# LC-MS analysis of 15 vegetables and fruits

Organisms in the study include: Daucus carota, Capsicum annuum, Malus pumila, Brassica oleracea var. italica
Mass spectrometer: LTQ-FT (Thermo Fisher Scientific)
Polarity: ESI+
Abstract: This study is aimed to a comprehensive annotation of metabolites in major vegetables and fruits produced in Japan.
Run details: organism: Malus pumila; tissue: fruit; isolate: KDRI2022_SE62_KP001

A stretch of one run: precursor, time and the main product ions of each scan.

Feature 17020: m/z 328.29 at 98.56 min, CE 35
228.19 : 0.052
250.21 : 0.084
282.20 : 0.736
310.19 : 1.000

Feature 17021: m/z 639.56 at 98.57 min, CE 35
282.16 : 0.554
283.25 : 0.406
333.43 : 0.169
335.37 : 0.205
389.37 : 0.360
390.31 : 0.275
407.09 : 0.185
408.16 : 0.169
595.54 : 0.957
605.84 : 0.237
612.54 : 0.215
613.59 : 0.250
622.58 : 0.324
623.47 : 1.000

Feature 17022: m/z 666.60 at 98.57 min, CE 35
310.54 : 0.097
407.92 : 0.093
417.13 : 0.105
420.24 : 0.117
474.70 : 0.103
594.80 : 0.161
601.38 : 0.144
608.01 : 0.109
610.36 : 0.117
615.07 : 0.095
619.61 : 0.103
639.23 : 0.106
650.48 : 1.000
651.44 : 0.124

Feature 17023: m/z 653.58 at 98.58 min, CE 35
201.01 : 0.205
215.06 : 0.194
327.32 : 0.262
333.15 : 0.176
355.38 : 0.214
369.39 : 0.170
373.35 : 0.184
383.34 : 0.794
384.29 : 0.260
389.18 : 0.201
401.19 : 0.285
605.19 : 0.150
635.79 : 0.334
636.58 : 1.000

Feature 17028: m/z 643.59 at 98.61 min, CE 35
308.32 : 0.170
334.50 : 0.098
335.42 : 0.874
336.46 : 0.261
375.51 : 0.078
460.86 : 0.092
553.22 : 0.112
555.78 : 0.102
597.27 : 0.152
601.35 : 0.116
607.44 : 0.144
608.36 : 0.092
625.35 : 1.000
635.45 : 0.069

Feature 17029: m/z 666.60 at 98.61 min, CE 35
311.52 : 0.211
363.49 : 0.134
389.21 : 0.139
415.30 : 0.128
419.33 : 0.179
457.44 : 0.118
563.75 : 0.145
591.43 : 0.118
593.30 : 0.146
607.25 : 0.122
623.98 : 0.173
635.58 : 0.127
649.52 : 1.000
650.42 : 0.206

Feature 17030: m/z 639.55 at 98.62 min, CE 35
369.27 : 0.126
371.28 : 0.246
387.28 : 0.106
389.22 : 0.816
406.26 : 0.091
406.96 : 0.533
430.03 : 0.076
563.08 : 0.069
590.78 : 0.063
593.29 : 0.074
603.42 : 0.103
611.47 : 0.144
620.82 : 0.103
621.50 : 1.000

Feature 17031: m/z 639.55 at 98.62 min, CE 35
282.34 : 0.881
333.38 : 0.151
370.69 : 0.105
371.41 : 0.177
372.33 : 0.165
389.23 : 0.431
390.32 : 0.444
406.86 : 0.183
408.03 : 0.143
594.60 : 1.000
611.52 : 0.115
612.60 : 0.285
621.57 : 0.403
622.51 : 0.770

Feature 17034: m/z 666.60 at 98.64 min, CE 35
211.00 : 0.145
305.61 : 0.281
383.14 : 0.143
408.22 : 0.239
434.53 : 0.183
442.59 : 0.133
492.56 : 0.172
504.57 : 0.148
583.18 : 0.130
599.45 : 0.200
609.56 : 0.183
630.23 : 0.331
648.19 : 1.000
649.28 : 0.565

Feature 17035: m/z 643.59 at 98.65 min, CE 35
263.16 : 0.130
282.05 : 0.083
335.42 : 1.000
336.45 : 0.264
555.30 : 0.094
583.06 : 0.184
585.53 : 0.116
607.32 : 0.094
608.17 : 0.146
609.32 : 0.086
624.45 : 0.093
625.48 : 0.634
626.32 : 0.099
643.54 : 0.095

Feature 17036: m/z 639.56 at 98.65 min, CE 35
249.22 : 0.070
336.75 : 0.047
369.26 : 0.121
371.27 : 0.307
387.24 : 0.091
389.33 : 0.748
406.91 : 0.468
492.71 : 0.056
581.19 : 0.042
590.51 : 0.043
593.48 : 0.050
611.59 : 0.311
621.46 : 1.000
622.48 : 0.079

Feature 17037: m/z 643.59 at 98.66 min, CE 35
221.14 : 0.076
301.08 : 0.083
308.92 : 0.044
335.51 : 0.173
336.61 : 0.052
353.31 : 0.042
372.64 : 0.044
415.13 : 0.049
441.39 : 0.097
459.21 : 0.157
577.39 : 0.045
609.02 : 0.174
626.69 : 0.326
627.43 : 1.000

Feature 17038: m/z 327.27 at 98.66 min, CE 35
214.13 : 0.057
228.22 : 0.051
250.20 : 0.081
282.22 : 1.000
292.22 : 0.051
300.14 : 0.045
309.30 : 0.049
310.25 : 0.991

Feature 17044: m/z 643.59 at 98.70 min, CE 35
293.38 : 0.066
308.39 : 0.102
335.48 : 1.000
336.46 : 0.283
337.42 : 0.108
356.16 : 0.062
485.37 : 0.077
551.27 : 0.060
555.63 : 0.072
581.08 : 0.078
583.09 : 0.059
597.43 : 0.119
625.47 : 0.481
634.91 : 0.060

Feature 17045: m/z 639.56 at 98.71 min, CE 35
205.10 : 0.056
249.30 : 0.074
311.18 : 0.066
369.19 : 0.109
371.36 : 0.234
373.21 : 0.071
387.24 : 0.142
389.24 : 0.859
406.57 : 0.156
407.21 : 0.345
493.58 : 0.061
593.43 : 0.051
611.61 : 0.371
621.41 : 1.000

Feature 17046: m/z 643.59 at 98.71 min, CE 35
323.30 : 0.047
335.48 : 0.124
336.45 : 0.095
459.37 : 0.091
565.81 : 0.046
573.06 : 0.045
575.52 : 0.043
591.68 : 0.044
598.06 : 0.049
608.42 : 0.072
626.68 : 0.277
627.44 : 1.000

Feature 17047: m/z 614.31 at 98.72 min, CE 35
193.09 : 0.057
306.49 : 0.055
347.37 : 0.089
383.42 : 0.053
415.31 : 0.154
419.18 : 0.060
509.34 : 0.056
552.65 : 0.056
555.26 : 0.057
568.69 : 0.059
583.36 : 0.072
595.74 : 0.131
596.80 : 0.254
597.43 : 1.000

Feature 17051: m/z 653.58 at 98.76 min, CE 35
201.05 : 0.139
215.19 : 0.169
333.27 : 0.105
355.24 : 0.147
371.11 : 0.139
383.37 : 0.558
389.39 : 0.109
401.38 : 0.198
406.93 : 0.131
443.34 : 0.111
599.56 : 0.163
634.96 : 0.199
635.58 : 1.000
636.57 : 0.101

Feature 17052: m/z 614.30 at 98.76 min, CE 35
265.18 : 0.050
307.39 : 0.090
314.97 : 0.065
333.39 : 0.052
415.37 : 0.146
515.29 : 0.056
553.58 : 0.073
554.80 : 0.059
564.41 : 0.053
568.54 : 0.096
578.72 : 0.066
595.58 : 0.138
596.48 : 0.251
597.35 : 1.000

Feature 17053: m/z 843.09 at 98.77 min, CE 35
293.11 : 0.253
447.53 : 0.260
465.15 : 0.260
540.34 : 0.317
652.37 : 0.576
655.65 : 0.229
677.57 : 0.221
713.61 : 0.227
719.66 : 0.297
754.80 : 0.234
764.67 : 0.217
785.08 : 0.555
788.84 : 0.276
824.51 : 1.000

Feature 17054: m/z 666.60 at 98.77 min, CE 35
251.24 : 0.136
310.32 : 0.108
311.34 : 0.113
438.39 : 0.111
476.52 : 0.133
578.44 : 0.142
599.40 : 0.113
601.53 : 0.121
605.65 : 0.112
626.39 : 0.214
632.07 : 0.201
633.46 : 0.242
650.27 : 1.000
651.67 : 0.121

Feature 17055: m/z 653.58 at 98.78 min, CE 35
186.94 : 0.144
191.00 : 0.177
200.95 : 0.157
219.02 : 0.168
327.21 : 0.169
355.21 : 0.194
369.25 : 0.168
383.20 : 0.943
384.30 : 0.305
389.47 : 0.270
401.38 : 0.378
406.93 : 0.117
635.84 : 0.367
636.58 : 1.000

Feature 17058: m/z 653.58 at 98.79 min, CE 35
201.03 : 0.162
265.30 : 0.114
369.25 : 0.120
383.36 : 0.521
389.33 : 0.178
401.12 : 0.194
415.23 : 0.080
439.59 : 0.103
443.34 : 0.073
593.41 : 0.100
599.65 : 0.092
634.85 : 0.080
635.53 : 1.000
636.68 : 0.079

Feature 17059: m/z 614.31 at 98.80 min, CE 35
221.17 : 0.047
315.07 : 0.048
333.37 : 0.054
415.27 : 0.178
547.52 : 0.053
555.35 : 0.048
567.69 : 0.070
572.26 : 0.125
578.87 : 0.062
582.67 : 0.057
583.51 : 0.046
595.50 : 0.109
596.33 : 0.284
597.27 : 1.000

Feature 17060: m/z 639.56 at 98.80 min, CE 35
265.27 : 0.251
282.25 : 0.913
283.37 : 0.397
333.24 : 0.246
389.36 : 0.252
390.39 : 0.411
391.30 : 0.332
407.72 : 0.235
408.94 : 0.232
567.32 : 0.215
595.59 : 1.000
622.57 : 0.692
623.51 : 0.742
624.57 : 0.198

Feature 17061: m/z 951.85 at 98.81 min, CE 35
431.23 : 0.120
464.95 : 0.075
485.64 : 0.048
667.61 : 0.043
680.12 : 0.052
697.57 : 0.206
701.49 : 0.125
738.48 : 0.051
833.76 : 0.056
854.21 : 0.042
867.70 : 0.040
916.61 : 0.057
935.81 : 1.000

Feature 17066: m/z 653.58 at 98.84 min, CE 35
201.00 : 0.076
214.99 : 0.060
323.39 : 0.078
355.30 : 0.066
369.34 : 0.058
371.26 : 0.084
383.30 : 0.509
389.14 : 0.101
400.81 : 0.058
401.45 : 0.117
407.17 : 0.059
599.67 : 0.107
635.45 : 1.000
636.47 : 0.071

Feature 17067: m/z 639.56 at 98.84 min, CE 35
282.27 : 1.000
333.54 : 0.181
371.33 : 0.271
387.29 : 0.129
389.16 : 0.668
390.42 : 0.603
406.79 : 0.256
407.83 : 0.258
594.65 : 0.989
605.68 : 0.099
611.50 : 0.113
612.66 : 0.288
621.49 : 0.479
622.43 : 0.626

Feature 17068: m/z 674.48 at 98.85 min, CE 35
374.33 : 0.168
458.67 : 0.172
465.38 : 0.184
493.33 : 0.145
561.90 : 0.203
614.69 : 0.209
615.57 : 0.446
616.43 : 0.219
629.65 : 0.149
633.31 : 0.303
639.60 : 0.149
646.77 : 0.149
655.80 : 0.778
656.69 : 1.000

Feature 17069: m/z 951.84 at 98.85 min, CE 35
431.07 : 0.097
620.88 : 0.043
697.55 : 0.045
701.53 : 0.069
751.37 : 0.054
891.77 : 0.047
903.91 : 0.046
933.45 : 0.203
935.78 : 1.000

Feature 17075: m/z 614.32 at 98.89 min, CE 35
307.23 : 0.068
334.39 : 0.055
415.23 : 0.127
509.54 : 0.044
553.42 : 0.063
572.17 : 0.092
578.81 : 0.051
579.41 : 0.054
583.22 : 0.047
595.36 : 0.095
597.12 : 1.000

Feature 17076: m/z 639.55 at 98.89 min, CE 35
282.37 : 0.912
370.81 : 0.223
371.46 : 0.116
373.36 : 0.123
389.28 : 0.574
390.36 : 0.446
406.37 : 0.116
407.00 : 0.326
407.85 : 0.269
594.68 : 1.000
611.53 : 0.321
612.49 : 0.200
621.53 : 0.287
622.51 : 0.633

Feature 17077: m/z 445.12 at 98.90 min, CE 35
137.16 : 0.112
191.99 : 0.200
193.10 : 0.124
341.03 : 0.202
357.34 : 0.115
371.78 : 0.113
387.29 : 0.175
395.12 : 0.108
399.38 : 0.160
401.50 : 0.136
414.87 : 0.104
426.46 : 0.103
427.34 : 0.629
429.02 : 1.000

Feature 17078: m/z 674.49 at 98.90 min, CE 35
237.01 : 0.305
267.09 : 0.280
285.00 : 0.339
350.78 : 0.177
409.03 : 0.183
518.50 : 0.189
586.03 : 0.215
610.60 : 0.188
614.79 : 0.228
615.64 : 0.218
644.41 : 0.263
655.64 : 0.842
656.47 : 1.000
657.34 : 0.247

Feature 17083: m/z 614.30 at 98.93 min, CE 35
221.00 : 0.061
265.22 : 0.058
307.38 : 0.175
415.04 : 0.115
509.29 : 0.080
553.56 : 0.083
555.43 : 0.105
564.44 : 0.071
572.27 : 0.077
579.37 : 0.086
583.03 : 0.153
595.38 : 0.102
596.62 : 0.379
597.44 : 1.000

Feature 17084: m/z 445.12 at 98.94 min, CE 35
191.01 : 0.254
255.13 : 0.166
341.09 : 0.230
361.25 : 0.157
370.65 : 0.154
386.69 : 0.146
389.27 : 0.186
399.21 : 0.155
401.62 : 0.217
409.37 : 0.170
413.19 : 0.177
426.38 : 0.456
427.37 : 0.550
429.10 : 1.000

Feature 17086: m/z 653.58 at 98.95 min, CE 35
201.05 : 0.113
214.95 : 0.115
219.00 : 0.108
233.01 : 0.177
327.23 : 0.252
356.10 : 0.104
369.14 : 0.133
383.32 : 0.672
384.46 : 0.284
389.25 : 0.128
401.21 : 0.378
439.33 : 0.129
635.59 : 0.156
636.52 : 1.000

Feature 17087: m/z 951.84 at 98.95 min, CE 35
399.02 : 0.053
431.05 : 0.161
697.58 : 0.043
701.48 : 0.072
933.07 : 0.056
935.84 : 1.000

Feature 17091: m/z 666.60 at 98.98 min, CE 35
311.38 : 0.413
313.17 : 0.191
389.55 : 0.187
449.45 : 0.374
452.47 : 0.192
560.96 : 0.201
621.01 : 0.404
625.72 : 0.198
631.27 : 0.495
633.25 : 0.277
635.46 : 0.235
639.46 : 0.329
649.58 : 1.000
650.85 : 0.245

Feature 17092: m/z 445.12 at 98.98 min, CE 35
191.22 : 0.145
191.98 : 0.231
193.16 : 0.123
207.99 : 0.084
265.06 : 0.096
303.53 : 0.111
357.30 : 0.090
371.11 : 0.097
387.06 : 0.088
389.37 : 0.098
395.44 : 0.103
399.32 : 0.169
427.36 : 0.233
429.04 : 1.000

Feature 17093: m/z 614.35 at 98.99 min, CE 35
221.01 : 0.065
265.04 : 0.054
307.50 : 0.043
315.24 : 0.113
415.26 : 0.139
495.57 : 0.041
532.67 : 0.050
553.45 : 0.060
568.46 : 0.058
572.19 : 0.116
579.03 : 0.046
595.54 : 0.146
596.66 : 0.285
597.36 : 1.000

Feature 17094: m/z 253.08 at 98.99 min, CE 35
103.10 : 0.087
125.05 : 0.062
128.94 : 0.092
147.02 : 0.077
150.90 : 1.000
177.04 : 0.079
195.06 : 0.150
197.10 : 0.089
207.17 : 0.144
217.25 : 0.213
225.00 : 0.205
235.00 : 0.656
238.07 : 0.114
253.21 : 0.414

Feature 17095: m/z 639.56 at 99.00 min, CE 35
282.37 : 0.642
283.42 : 0.413
333.43 : 0.602
334.88 : 0.253
389.35 : 0.276
390.29 : 0.494
391.23 : 0.363
407.91 : 0.283
565.37 : 0.240
595.69 : 1.000
605.49 : 0.244
612.64 : 0.303
622.68 : 0.768
623.47 : 0.840

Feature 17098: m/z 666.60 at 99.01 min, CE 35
311.44 : 0.145
375.53 : 0.126
389.29 : 0.131
393.39 : 0.143
461.11 : 0.117
511.48 : 0.101
555.52 : 0.121
565.30 : 0.130
589.19 : 0.099
607.45 : 0.250
609.29 : 0.159
625.21 : 0.102
649.43 : 1.000
650.76 : 0.211

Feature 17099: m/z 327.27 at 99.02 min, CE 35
228.10 : 0.060
249.35 : 0.046
250.26 : 0.080
282.26 : 0.680
309.44 : 0.089
310.25 : 1.000

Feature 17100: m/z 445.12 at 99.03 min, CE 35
191.76 : 0.125
192.89 : 0.148
238.25 : 0.115
335.41 : 0.125
342.17 : 0.119
372.44 : 0.131
386.16 : 0.116
399.94 : 0.114
402.30 : 0.112
409.52 : 0.138
411.33 : 0.129
427.34 : 0.395
428.31 : 0.479
430.04 : 1.000

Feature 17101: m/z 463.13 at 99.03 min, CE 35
193.05 : 0.146
194.09 : 0.193
330.99 : 0.112
375.38 : 0.112
387.20 : 0.130
399.43 : 0.148
401.56 : 0.180
402.41 : 0.148
403.40 : 0.304
404.34 : 0.137
405.40 : 0.146
417.23 : 0.139
444.17 : 0.116
445.37 : 1.000

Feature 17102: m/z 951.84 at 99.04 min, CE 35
431.27 : 0.112
547.32 : 0.045
697.53 : 0.091
701.45 : 0.050
713.80 : 0.042
801.19 : 0.047
876.95 : 0.041
933.35 : 0.076
935.80 : 1.000

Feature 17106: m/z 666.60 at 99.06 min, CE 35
311.41 : 0.410
319.15 : 0.181
401.49 : 0.165
421.20 : 0.222
428.19 : 0.169
574.39 : 0.177
592.90 : 0.229
610.18 : 0.370
617.51 : 0.306
630.48 : 0.502
631.43 : 0.255
647.98 : 0.466
648.71 : 1.000
649.50 : 0.302

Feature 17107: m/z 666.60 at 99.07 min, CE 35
271.11 : 0.229
355.21 : 0.169
371.32 : 0.252
415.41 : 0.201
459.27 : 0.189
481.19 : 0.172
561.29 : 0.234
579.42 : 0.222
593.22 : 0.216
600.11 : 0.336
618.67 : 0.172
621.75 : 0.213
648.96 : 0.351
649.70 : 1.000

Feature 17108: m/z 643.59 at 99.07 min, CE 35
239.23 : 0.083
250.90 : 0.104
309.30 : 0.085
335.50 : 0.851
336.55 : 0.472
355.35 : 0.084
398.62 : 0.091
411.29 : 0.099
555.41 : 0.267
597.15 : 0.148
607.35 : 0.083
608.02 : 0.106
625.37 : 1.000
626.44 : 0.099

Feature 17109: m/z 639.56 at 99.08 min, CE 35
204.92 : 0.072
249.26 : 0.072
283.29 : 0.088
369.28 : 0.171
371.28 : 0.253
373.20 : 0.078
387.18 : 0.147
389.31 : 0.965
404.64 : 0.061
406.86 : 0.670
611.07 : 0.107
611.70 : 0.336
621.42 : 1.000
622.33 : 0.079

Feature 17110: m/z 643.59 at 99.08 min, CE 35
335.43 : 0.306
336.40 : 0.169
341.33 : 0.125
357.28 : 0.150
459.23 : 0.200
557.41 : 0.121
591.10 : 0.126
599.12 : 0.175
608.21 : 0.366
609.26 : 0.224
616.38 : 0.155
626.09 : 0.661
626.79 : 0.314
627.41 : 1.000

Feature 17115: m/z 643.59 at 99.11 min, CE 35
308.30 : 0.088
319.13 : 0.097
335.41 : 1.000
336.43 : 0.271
366.88 : 0.088
499.40 : 0.078
557.47 : 0.093
567.26 : 0.093
584.74 : 0.113
594.32 : 0.082
597.67 : 0.173
624.94 : 0.322
625.67 : 0.489
643.84 : 0.082

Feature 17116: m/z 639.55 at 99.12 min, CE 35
249.30 : 0.069
369.33 : 0.185
371.38 : 0.252
373.20 : 0.062
387.08 : 0.137
389.29 : 0.922
406.77 : 0.558
429.67 : 0.079
565.30 : 0.056
593.52 : 0.043
603.48 : 0.079
611.66 : 0.292
621.49 : 1.000
622.45 : 0.044

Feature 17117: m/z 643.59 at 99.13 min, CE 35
282.06 : 0.183
335.45 : 0.252
336.45 : 0.440
372.89 : 0.200
566.28 : 0.155
581.00 : 0.176
585.47 : 0.196
586.55 : 0.152
591.24 : 0.204
595.37 : 0.150
608.42 : 0.804
609.52 : 0.238
626.22 : 1.000
627.21 : 0.672

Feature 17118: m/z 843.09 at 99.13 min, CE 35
309.06 : 0.271
487.41 : 0.318
491.58 : 0.258
503.16 : 0.312
593.42 : 0.335
639.35 : 0.369
651.43 : 0.331
685.47 : 0.396
725.22 : 0.447
727.86 : 0.271
761.03 : 0.323
771.72 : 0.292
824.57 : 1.000
825.82 : 0.719

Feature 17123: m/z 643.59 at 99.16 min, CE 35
309.60 : 0.072
322.56 : 0.075
335.36 : 1.000
336.41 : 0.238
370.87 : 0.088
497.24 : 0.091
576.44 : 0.094
579.25 : 0.074
585.72 : 0.070
597.52 : 0.134
607.43 : 0.089
624.87 : 0.076
625.47 : 0.664
626.45 : 0.083

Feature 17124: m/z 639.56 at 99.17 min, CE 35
253.02 : 0.047
369.22 : 0.102
371.21 : 0.154
373.23 : 0.045
387.21 : 0.106
389.29 : 0.764
406.41 : 0.076
407.10 : 0.375
537.19 : 0.041
581.51 : 0.050
611.53 : 0.259
621.47 : 1.000
622.39 : 0.056

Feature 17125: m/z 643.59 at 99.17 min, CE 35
240.18 : 0.103
335.32 : 0.597
336.29 : 0.328
341.25 : 0.112
371.78 : 0.123
445.75 : 0.131
459.56 : 0.222
475.41 : 0.140
555.54 : 0.138
566.78 : 0.124
591.28 : 0.136
608.32 : 0.143
626.40 : 1.000
627.33 : 0.700
